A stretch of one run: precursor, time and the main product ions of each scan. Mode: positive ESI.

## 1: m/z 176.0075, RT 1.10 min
M/Z;int
116.0051;100
146.0071;54
106.9993;27
125.0091;26
137.0023;23
97.9933;14
147.0037;12
138.9987;9
117.0042;7
109.9906;7
126.0078;6
101.0031;5
148.0033;5
119.9178;5

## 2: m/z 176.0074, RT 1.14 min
M/Z;int
116.0050;100
146.0053;71
125.0101;33
137.0011;32
106.9996;22
97.9930;20
147.0031;17
117.0033;16
101.0033;12
137.9969;11
108.9932;7
98.9953;5
117.9993;5
138.9935;4

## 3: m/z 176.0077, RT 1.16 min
M/Z;int
116.0044;100
146.0066;92
125.0098;40
107.0002;28
97.9941;23
137.0007;16
101.0014;15
117.0021;14
117.9998;9
137.9992;6
134.0164;5
126.0092;4
108.9934;4
147.0059;4
107.9964;4
120.0018;4

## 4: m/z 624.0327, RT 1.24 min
M/Z;int
622.0294;100
540.0060;20
624.0341;8
477.9916;7
622.1101;6
290.0046;5
413.9780;5
558.0161;5
457.9817;5
393.9667;4
309.9515;4
475.9969;4
455.9809;4
333.9559;4
415.9688;4
331.9517;3
263.0406;3
248.9758;3

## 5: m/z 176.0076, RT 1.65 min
M/Z;int
116.0054;100
146.0059;80
137.0003;45
125.0093;37
106.9995;33
97.9937;18
117.0015;15
107.9982;15
101.0004;13
147.0045;13
118.0004;9
138.9990;8
137.9988;7
90.9875;5
126.0061;5
148.0021;5
155.0105;5

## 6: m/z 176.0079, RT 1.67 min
M/Z;int
116.0046;100
146.0065;86
106.9984;28
137.0025;23
125.0091;20
97.9929;15
147.0041;10
117.0021;9
126.0092;8
155.0096;7
118.0022;4
108.9950;4
145.9755;3
137.9965;3

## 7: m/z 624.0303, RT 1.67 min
M/Z;int
622.0300;100
540.0062;12
415.9695;7
331.9529;7
477.9867;7
475.9968;7
455.9853;6
624.0300;5
558.0175;5
413.9752;4
245.9357;4
393.9738;4
227.9888;4
247.9945;4
411.9791;4
287.9462;4
496.0103;3
269.9352;3
289.9474;3
351.9614;3
478.9833;3
395.9741;3
453.9941;2
622.1395;2

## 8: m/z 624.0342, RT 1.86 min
M/Z;int
622.0269;100
540.0042;11
477.9929;11
558.0197;9
414.9601;8
267.9427;7
457.9805;7
393.9667;7
475.9925;6
308.9364;6
395.9679;6
455.9856;5
329.9585;5
289.9401;5
311.9455;5
541.0060;5
290.9192;5
415.9748;4
331.9529;4
206.9630;4
624.0318;4
269.9366;4
291.9383;4

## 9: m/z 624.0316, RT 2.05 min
M/Z;int
622.0306;100
540.0082;17
413.9773;14
455.9897;9
558.0146;8
477.9926;7
267.9404;6
290.9263;5
285.9429;5
475.9904;4
331.9541;4
395.9680;4
333.9557;4
274.9319;3
393.9688;3

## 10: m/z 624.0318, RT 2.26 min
M/Z;int
622.0302;100
477.9857;13
393.9712;11
540.0048;11
475.9941;7
413.9713;6
624.0242;6
455.9912;6
247.9316;5
274.9370;5
287.9489;5
311.9397;4
333.9533;4
244.9207;4
167.9990;4
411.9936;4
353.9552;4
541.0024;4
351.9619;3
558.0180;3
395.9653;3
331.9614;3
349.9632;3

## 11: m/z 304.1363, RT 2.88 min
M/Z;int
304.1355;100
181.0878;10
137.0428;9
289.1789;9
161.0963;9
175.0753;8
185.1320;8
97.0094;7
113.0047;7
173.0953;6
245.1115;6
99.0278;6
141.0667;6
209.0945;6
285.1487;5
288.1398;5
159.0794;5
149.0554;5
302.2161;5
144.0853;5
185.0867;4
189.0903;4
248.1030;4
105.0693;4
133.0654;4
221.1446;4
193.1011;4
195.1078;4

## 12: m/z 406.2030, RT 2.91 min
M/Z;int
406.2037;100
390.2091;14
178.0661;13
404.1847;9
133.0638;8
392.2230;7
388.1975;6
306.1480;6
166.0669;6
288.1402;6
115.0514;6
140.0524;6
97.0106;6
376.1942;5
372.2027;5
342.1842;5
145.0994;5
134.0682;5
129.0714;5
304.1393;4
358.1815;4
370.1411;4
318.2155;4
109.0627;4
161.0633;4
289.1448;3
359.1859;3
152.0498;3

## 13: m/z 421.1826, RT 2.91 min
M/Z;int
421.1846;100
404.2238;80
140.0510;64
252.1038;57
152.0500;54
406.2061;53
222.0952;50
181.0899;47
180.0835;44
134.0963;44
178.0682;43
224.1118;43
254.1214;42
303.1229;41
313.1528;41
317.1299;40
372.1894;40
402.2081;38
171.1131;37
375.1394;35
322.1439;34
404.1868;33
194.0992;33
116.0541;33
374.1807;32
166.0696;32
342.1852;31
386.2120;31

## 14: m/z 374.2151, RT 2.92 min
M/Z;int
374.2143;100
166.0672;9
220.0786;7
342.1892;6
203.0712;6
216.0822;5
372.2006;5
152.0520;5
119.0858;5
99.0264;5
163.0769;4
131.0850;4
143.0838;4
140.0523;4
270.1270;4
204.0824;3
197.1291;3
173.1336;3
274.1315;3
107.0499;3
191.0716;3
135.0290;3
326.1813;3
256.1187;3
113.0342;3
205.0834;3
283.1295;3
153.0612;3

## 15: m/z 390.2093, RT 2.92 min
M/Z;int
374.2149;100
342.1876;36
376.2301;36
390.2079;24
224.1092;17
375.2172;13
360.1978;13
388.1927;10
358.2186;8
290.1573;8
356.2032;7
222.0935;6
97.0104;6
140.0521;6
343.1899;5
166.0689;5
318.1533;5
152.0519;5
141.0360;5
119.0847;4
344.2050;4
324.1781;4
147.0803;3
105.0698;3
130.0755;3
129.0697;3
291.1632;2
225.1105;2

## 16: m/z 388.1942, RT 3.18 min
M/Z;int
388.1939;100
99.0279;7
97.0107;7
372.1955;7
241.1191;5
140.0517;5
340.1744;5
141.0355;4
117.0695;3
147.0819;3
222.0923;3
359.1860;3
145.0627;3
128.0617;3
133.0648;3
166.0693;3
356.1659;3
145.1004;3
275.1031;3
185.0923;3
93.0701;3
163.0768;3
152.0524;3
107.0481;3
201.1269;2
139.0445;2
332.1295;2
153.0683;2

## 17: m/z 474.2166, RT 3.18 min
M/Z;int
168.0472;100
474.2168;22
169.0519;13
288.0937;9
456.2004;8
471.2014;7
140.0538;6
153.0651;6
167.0687;6
214.0566;5
107.0727;5
166.0642;5
317.1995;5
152.0534;5
440.1974;4
218.0580;4
170.0422;4
208.0780;4
182.0630;4
184.0399;4
222.0864;4
194.0641;4
201.1284;4
180.0812;3
156.0521;3
178.0698;3
213.1197;3
147.0789;3

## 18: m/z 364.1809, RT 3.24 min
M/Z;int
181.1213;100
182.1249;79
185.1154;18
163.1088;13
362.2121;11
183.1267;11
164.1121;9
203.1026;7
344.2132;7
205.0823;7
287.1636;7
317.1387;7
153.1273;6
181.0908;6
277.1013;6
135.1141;6
318.1316;6
219.0940;6
149.0946;6
199.1092;6
171.1157;5
245.1124;5
205.1168;5
284.2029;4
248.1244;4
119.0859;4
346.1739;4
134.9758;4

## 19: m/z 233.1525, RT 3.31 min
M/Z;int
158.1533;100
233.1516;29
102.0913;18
172.0963;13
159.1148;11
135.0783;10
160.0753;10
161.0934;9
206.1531;9
173.1280;8
105.0724;8
195.1165;8
128.0616;7
121.0660;6
142.0782;5
164.0779;5
145.1024;5
131.0835;5

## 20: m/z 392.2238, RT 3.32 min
M/Z;int
358.2200;100
359.2223;29
392.2251;22
374.2151;18
390.2072;14
274.1610;8
360.2230;7
99.0245;6
134.0955;6
326.1951;6
152.0536;6
180.0797;6
181.0913;5
299.1975;5
218.0976;5
148.1107;5
131.0874;5
140.0513;4
166.0668;4
149.0949;4
192.0836;4
178.0656;4
342.1875;4
141.0667;4
214.1173;4
232.1169;4
290.1628;4
313.1736;4

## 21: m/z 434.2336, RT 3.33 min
M/Z;int
434.2370;100
376.2292;19
432.2148;18
172.0994;14
374.2098;14
107.0859;11
140.0529;10
107.0469;10
119.0830;10
222.0906;10
97.0118;9
133.0673;9
224.1134;9
157.0976;9
166.0699;8
161.0968;8
303.1543;8
375.2189;8
270.1263;8
401.1762;7
343.1889;7
122.0552;6
99.0270;6
359.2141;6
261.1000;6
129.0686;5
135.0775;5
169.1070;5

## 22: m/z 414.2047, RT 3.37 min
M/Z;int
376.2307;100
377.2329;25
358.2192;20
412.2070;10
359.2206;8
414.2030;6
378.2306;5
344.2053;5
119.0830;4
105.0698;4
152.0520;4
97.0099;4
131.0847;3
163.1122;3
143.0853;3
117.0696;3
166.0672;3
360.2175;3
140.0563;2
169.1021;2
129.0681;2
379.2285;2
395.2000;2
141.0692;2
394.1944;2
137.0418;2
134.0962;2
145.0999;2

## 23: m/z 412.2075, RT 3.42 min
M/Z;int
376.2307;100
358.2178;34
377.2328;30
412.2050;26
359.2233;10
392.1784;7
166.0670;6
378.2322;6
105.0703;5
152.0539;5
344.2050;4
140.0537;4
144.0906;3
119.0868;3
410.2111;3
142.0756;3
106.0638;3
115.0527;3
114.0371;3
137.0418;3
410.1967;3
394.1935;3
360.2086;3
134.0988;3
129.0690;3
163.1122;3
153.0607;3
171.1184;2

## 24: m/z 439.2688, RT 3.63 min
M/Z;int
221.1886;100
168.0478;52
439.2672;36
207.1736;26
153.0588;20
152.0531;18
359.2198;17
169.0528;15
421.2625;14
319.2277;12
208.0789;12
152.0804;11
153.0244;11
180.0791;11
190.0652;10
184.0423;10
180.0468;9
220.0808;9
424.1707;8
437.2428;8
203.1472;8
143.0795;8
178.0648;8
185.0926;8
123.0765;8
254.0846;7
139.0753;7
238.0916;6

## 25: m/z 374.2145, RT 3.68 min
M/Z;int
344.2037;100
357.1989;74
133.1031;67
233.1154;62
345.2084;61
107.0503;58
155.0826;57
131.0852;57
193.0970;54
175.1095;50
143.0817;47
372.1441;47
342.1915;45
255.1310;39
153.0758;36
340.1790;36
119.0852;34
141.0683;33
257.1538;33
187.0272;33
276.1950;33

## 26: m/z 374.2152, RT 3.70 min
M/Z;int
374.2113;100
357.2065;39
342.1875;34
257.1458;30
245.1402;26
105.0691;26
217.1574;26
115.0737;25
140.0536;24
344.2085;23
152.0540;23
133.0657;23
107.0457;22
129.0691;21
161.0557;21
299.1976;19
298.1807;19
343.1868;18
145.0991;17
301.1752;17
161.0929;16
193.0815;16
201.1315;16
156.0959;15
131.0838;15

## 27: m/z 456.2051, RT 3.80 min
M/Z;int
168.0479;100
221.1886;35
456.2021;14
169.0507;12
254.0828;12
184.0429;8
222.1920;8
208.0794;8
152.0520;7
454.2852;6
174.0397;5
138.0377;5
223.1990;5
170.0419;5
153.0620;5
198.0532;5
156.0461;5
236.0735;5
192.0850;5
274.1017;5
311.1628;4
206.0653;4
272.1078;4
127.0032;4
154.0669;4
190.0704;4
177.0573;4
153.0247;4

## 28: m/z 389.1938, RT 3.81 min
M/Z;int
374.2129;100
161.0943;62
356.2027;50
342.1884;47
137.0414;30
166.0692;29
153.0599;29
140.0512;28
97.0099;27
147.0808;22
358.2192;22
178.0696;22
117.0683;20
360.1962;19
194.0998;18
91.0554;17
193.0682;16
138.0377;15
159.0779;15
389.1956;14
145.0635;14
169.1025;14
288.1445;13
99.0129;13
179.0541;13
180.0835;13
224.1113;12
205.0908;12

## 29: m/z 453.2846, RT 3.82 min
M/Z;int
221.1898;100
222.1932;29
168.0471;28
453.2853;14
319.2260;10
123.0805;6
107.0839;4
376.2210;4
109.0646;4
163.1481;4
375.2196;4
151.1479;4
168.0894;4
169.0521;4
227.0931;4
435.2748;4
139.0742;3
208.0753;3
277.2137;3
133.0995;3
229.1523;3
109.1009;3
320.2331;3
179.1046;3
166.0263;3
179.0751;3
223.1184;3
179.1428;3

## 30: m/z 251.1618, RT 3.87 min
M/Z;int
251.1614;100
149.1259;3
117.0727;3
105.0663;3
172.0945;3
147.1149;2
233.1214;2
249.1480;2
236.0719;2

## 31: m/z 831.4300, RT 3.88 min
M/Z;int
437.1938;100
438.1952;30
417.2248;10
439.1983;7
418.2291;4
168.0447;3
493.2790;3
459.2490;2
495.2978;2
273.1404;2
494.2796;2
415.2077;2
430.2013;2
357.2003;2
414.2010;2
358.2043;2
386.2122;2
341.2003;2
433.2142;2
345.1491;1
455.1960;1
416.2102;1
274.1431;1
601.3330;1
603.3299;1
287.1628;1
419.2499;1
373.2014;1

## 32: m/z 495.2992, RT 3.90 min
M/Z;int
495.3004;100
285.1364;56
493.2780;40
253.1112;33
271.1212;32
235.1008;32
303.1475;28
267.1241;21
272.1270;12
289.1335;10
286.1417;8
254.1169;7
104.9995;6
133.0991;5
173.0800;5
255.1241;5
273.1386;5
268.1168;5
229.1537;5
304.1464;4
189.0928;4
376.2222;4
161.0589;4
179.1022;4
225.1161;4
333.2346;4
193.1220;4
161.0984;4

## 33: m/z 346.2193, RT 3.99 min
M/Z;int
346.2189;100
145.0976;8
233.0536;7
303.1501;7
285.1330;6
105.0690;6
140.0521;6
344.2234;6
159.0796;6
235.1078;6
244.1372;5
166.0712;5
233.1192;5
247.1506;5
128.0676;5

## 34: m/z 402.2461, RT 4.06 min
M/Z;int
402.2465;100
370.2213;6
152.0519;5
197.1910;4
371.2206;4
166.0694;4
143.0858;3
180.0850;3
107.0847;3
221.1012;3
137.0415;3
177.0589;3
148.1152;3
203.1444;3
105.0689;3
109.1001;3
145.1023;3
117.0676;3
97.0119;2
140.0518;2
289.1697;2
149.1189;2
341.2070;2
153.0618;2
356.1683;2
179.0885;2
154.0644;2
388.1934;2

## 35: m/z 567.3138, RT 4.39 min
M/Z;int
567.3112;100
367.1736;22
360.2327;18
249.1483;16
368.1756;15
565.3077;13
217.1196;11
395.2003;10
535.2864;10
365.1587;9
328.2284;9
175.1124;9
565.3851;9
227.1465;8
133.0650;8
137.0198;8
379.1761;8
197.0403;7
227.0517;7
517.2809;7
341.2527;7
193.0954;7
296.1232;7
341.1516;7
181.0453;7
365.2444;7
218.1234;6
547.3776;6

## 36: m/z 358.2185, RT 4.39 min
M/Z;int
326.1937;100
327.1958;31
358.2179;22
180.0841;9
328.1933;9
140.0518;8
105.0700;8
166.0689;6
285.1553;5
133.1001;5
142.0785;5
145.0994;5
115.0518;4
131.0836;4
152.0520;4
103.0541;4
181.0944;4
116.0544;4
155.0854;4
188.0536;4
119.0851;4
165.0877;4
117.0728;4
219.1048;4
159.1139;4
329.1898;3
245.1315;3
141.0686;3

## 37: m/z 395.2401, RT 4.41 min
M/Z;int
395.2398;100
211.0928;27
359.2221;12
393.2627;10
317.2083;9
149.0244;9
376.2332;9
309.1656;8
209.1610;8
177.0934;8
199.1496;8
360.2190;8
165.0953;7
375.2122;7
280.1351;7
109.1000;7
157.1017;7
299.1937;6
377.2345;6
119.0870;5
257.1986;5
339.1945;5
123.0834;5
173.1305;5
317.1648;5

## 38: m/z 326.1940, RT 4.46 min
M/Z;int
129.0700;100
157.1014;92
326.1955;92
119.0858;91
143.0858;88
131.0871;84
105.0702;83
91.0542;74
275.2003;73
141.0700;72
145.1006;72
171.1148;67
133.0996;67
107.0854;65
155.0835;64
150.1027;60
183.1173;60
151.1088;56
267.2102;56
189.0582;53
173.1303;51
97.0661;50
249.0783;49
161.1324;47
197.1290;43
117.0700;42
130.0797;42
187.1091;42

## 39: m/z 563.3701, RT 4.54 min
M/Z;int
328.2246;100
331.1887;47
245.1146;22
329.2284;21
256.1640;18
379.1695;17
561.3427;16
313.1750;16
254.1001;15
314.1796;10
172.0990;9
332.1939;9
545.3610;8
246.1139;8
204.1131;7
197.0362;7
199.1465;7
563.3671;7
164.0788;7
255.1038;7
189.0748;6
273.1877;6
345.2507;6
326.2164;6
205.0818;6
328.2681;6
548.3747;5
133.1051;5

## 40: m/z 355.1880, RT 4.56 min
M/Z;int
326.1944;100
355.1864;8
166.0688;5
327.1988;4
181.0915;4
141.0701;4
117.0694;4
134.0972;3
152.0524;3
169.1015;3
131.0855;3
245.1325;3
258.1330;3
105.0689;2
192.0858;2
218.0998;2
157.1009;2
129.0676;2
140.0541;2
180.0856;2
143.0888;2
149.0443;2
167.1411;2
148.1100;2
115.0508;2
167.0799;2
91.0532;2
121.1015;2

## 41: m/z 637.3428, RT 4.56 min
M/Z;int
331.1882;100
328.2240;64
205.0836;51
332.1888;21
245.1139;20
329.2303;15
313.1774;12
173.0934;9
164.0812;6
206.0872;5
285.1465;5
145.0998;5
314.1803;4
204.1120;4
244.1446;4
329.1412;4
333.1977;3
257.1882;3
333.2361;3
193.0798;3
244.1065;3
203.1006;3
191.1021;2
330.2277;2
347.1514;2
179.0689;2
315.1878;2
163.0763;2

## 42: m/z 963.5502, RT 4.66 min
M/Z;int
329.1407;100
347.1528;89
330.1453;27
348.1547;24
187.0272;20
365.1625;19
459.2033;17
169.0156;14
311.1295;13
655.3532;13
637.3376;12
267.0894;12
227.0581;11
493.2780;9
289.1101;8
363.1501;8
359.2191;8
656.3568;7
205.0375;7
619.3318;7
245.0708;7
638.3373;7
151.0066;7
332.1572;6
494.2772;6
265.0760;6
331.1519;6
199.0267;6

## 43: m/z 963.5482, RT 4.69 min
M/Z;int
347.1523;100
329.1413;68
348.1556;30
187.0272;28
169.0161;22
655.3519;19
365.1654;17
330.1428;16
471.2059;16
227.0566;13
619.3339;13
199.0273;12
209.0479;11
245.0736;11
459.2022;11
205.0367;10
362.1384;10
181.0186;10
637.3378;9
188.0366;9
539.2646;8
151.0071;8
311.1269;7
349.1589;7
285.1001;7
401.1637;7
267.0912;7
499.2389;7

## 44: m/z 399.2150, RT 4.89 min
M/Z;int
399.2209;100
339.1924;58
109.1012;33
296.2878;23
341.2400;19
340.1970;19
357.2005;19
397.1921;19
143.0819;17
269.2228;17
185.1328;16
267.2048;15
283.2057;15

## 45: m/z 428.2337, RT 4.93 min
M/Z;int
428.2325;100
369.2492;79
370.2521;32
98.0970;8
250.1790;7
425.2238;7
152.1049;7
426.2174;7
181.0907;4

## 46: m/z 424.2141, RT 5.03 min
M/Z;int
182.0630;100
424.2129;85
294.1145;20
154.0681;19
392.2211;18
183.0661;16
145.0996;11
178.0677;11
184.0607;11
126.0364;10
114.0896;10
99.0273;10
222.0952;9
113.0312;9
276.1068;9
133.0998;9
153.0598;8
129.0671;7
140.0522;7
218.0990;7
180.0862;7
152.0543;7
155.0745;7
180.0462;7
206.1043;7
117.0686;7
344.2551;7
204.0829;6

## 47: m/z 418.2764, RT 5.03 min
M/Z;int
418.2765;100
387.2548;11
157.0968;8
416.1758;8
166.0727;6
260.1548;6
119.0865;5
303.1228;5
221.1412;5
183.1135;5
318.1905;5
105.0696;4
134.0946;4

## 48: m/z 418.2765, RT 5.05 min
M/Z;int
418.2774;100
386.2503;14
161.0942;9
217.1190;9
137.0430;8
166.0636;7
386.3130;6
143.0833;5
180.0805;5

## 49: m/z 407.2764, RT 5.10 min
M/Z;int
407.2748;100
193.0831;26
309.1684;11
405.2321;8
333.2072;8
185.0957;6
388.1815;6
163.0415;5
302.1274;5

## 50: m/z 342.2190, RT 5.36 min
M/Z;int
342.2179;100
288.2327;19
324.2066;19
117.0711;17
175.1480;16
109.1000;12
146.0975;9
133.1036;8
119.0855;7
340.1945;7
131.0852;7
283.2024;7
289.2256;6
326.2078;6
143.0872;5
105.0723;5
325.2120;5

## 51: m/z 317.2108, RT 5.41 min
M/Z;int
299.2006;100
317.2082;79
189.1262;58
105.0705;33
143.0841;31
131.0864;31
141.0690;29
147.0793;28
147.1167;24
145.1010;24
171.1171;23
133.1003;23
195.1142;23
149.0938;23
281.1901;22
137.0594;21
161.0958;20
157.1013;20
185.1306;19
119.0863;19
300.2030;18
173.1340;17
169.0988;16
142.0759;15
211.1100;15
129.0691;15
121.1016;14
95.0853;14

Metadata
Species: Cyanobacteria
Instrument: maXis
Dataset: Cyanobacteria Plate 32 33 34
MassIVE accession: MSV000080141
